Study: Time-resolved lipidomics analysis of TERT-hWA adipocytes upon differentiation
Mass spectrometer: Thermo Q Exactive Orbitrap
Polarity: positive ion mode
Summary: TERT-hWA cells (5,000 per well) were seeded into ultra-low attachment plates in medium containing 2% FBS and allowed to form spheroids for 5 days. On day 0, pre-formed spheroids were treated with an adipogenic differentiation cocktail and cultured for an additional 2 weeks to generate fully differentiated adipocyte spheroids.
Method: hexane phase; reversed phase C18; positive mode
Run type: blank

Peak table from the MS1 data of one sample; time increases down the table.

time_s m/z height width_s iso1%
2010 510.7983 1.0e4 39 -
2010 251.0008 8.5e3 68 -
2010 371.8658 8.4e3 47 -
2010 351.9869 8.3e3 33 -
2010 290.1604 8.1e3 44 -
2010 283.8673 8.1e3 58 -
2010 380.2656 6.8e3 19 -
2013 258.9301 1.2e4 71 -
2013 491.8120 1.2e4 90 -
2013 464.8754 9.4e3 44 -
2013 556.7415 9.3e3 44 -
2013 322.9340 7.6e3 25 -
2013 280.9942 7.1e3 25 -
2016 326.9864 1.8e4 71 -
2016 300.0249 1.3e4 88 -
2016 376.8212 1.2e4 71 -
2016 622.7838 1.1e4 82 -
2016 436.7586 1.0e4 85 -
2016 257.9332 8.9e3 71 -
2018 400.9301 1.2e4 52 -
2018 354.9369 9.7e3 101 -
2018 554.7962 9.1e3 63 -
2018 406.2450 7.4e3 38 -
2018 313.9114 7.3e3 19 -
2018 408.9779 6.9e3 22 -
2021 496.7698 1.2e4 90 -
2021 562.7165 1.2e4 98 -
2021 525.8650 8.8e3 74 -
2021 280.1914 8.0e3 44 -
2021 420.2607 6.2e3 14 -
2024 463.8910 1.1e4 71 -
2024 368.8660 9.8e3 49 -
2024 484.8951 9.8e3 82 -
2024 264.1812 8.6e3 58 -
2024 311.9738 8.1e3 38 -
2027 403.8326 1.4e4 88 -
2027 439.8299 1.2e4 96 -
2027 432.2393 7.8e3 36 -
2029 273.1090 7.9e3 71 -
2032 433.8206 9.8e3 46 -
2032 337.8907 9.0e3 71 -
2032 274.2384 7.4e3 38 -
2035 436.8785 1.4e4 44 -
2035 348.9204 1.0e4 66 -
2035 610.1859 7.9e3 38 -
2035 414.7765 7.7e3 35 -
2035 387.8467 7.7e3 19 -
2037 296.8746 8.7e3 96 -
2037 631.3949 8.5e3 30 -
2040 584.7000 1.0e4 58 -
2040 376.9860 8.8e3 41 -
2040 298.0640 8.6e3 60 -
2040 384.2965 7.5e3 27 -
2043 543.8434 9.1e3 14 -
2043 390.2497 8.9e3 93 -
2043 690.7711 8.6e3 63 -
2043 267.2323 8.3e3 60 -
2046 432.8804 9.2e3 35 -
2046 347.8995 8.1e3 60 -
2046 268.1918 8.0e3 90 -
2046 396.2605 7.5e3 25 -
2048 500.7261 9.3e3 41 -
2048 338.2334 8.2e3 33 -
2048 302.9218 7.7e3 27 -
2048 492.8636 7.2e3 33 -
2051 341.8619 8.6e3 71 -
2051 280.1912 8.4e3 35 -
2051 265.1808 7.5e3 24 -
2054 343.2958 1.0e4 74 -
2056 344.2440 9.6e3 104 -
2056 408.9777 8.3e3 19 -
2056 376.2341 8.1e3 57 -
2059 305.9938 1.0e4 90 -
2059 447.2838 9.7e3 22 -
2062 268.1551 9.1e3 74 -
2062 413.9406 8.6e3 27 -
2065 265.1443 8.7e3 41 -
2067 352.2490 9.4e3 44 -
2067 346.2595 9.0e3 96 -
2067 271.1158 8.2e3 19 -
2067 406.2451 8.1e3 35 -
2067 562.7585 8.0e3 14 -
2067 322.8263 7.9e3 25 -
2070 283.8672 8.5e3 27 -
2070 316.1759 8.2e3 30 -
2070 282.2434 7.9e3 24 -
2073 387.8473 7.3e3 25 -
2076 430.7807 1.0e4 16 -
2078 582.7429 1.1e4 88 -
2078 313.8707 9.5e3 14 -
2078 396.8693 7.3e3 19 -
2081 331.9745 9.7e3 68 -
2084 432.2387 9.4e3 22 -
2084 385.8127 9.0e3 79 -
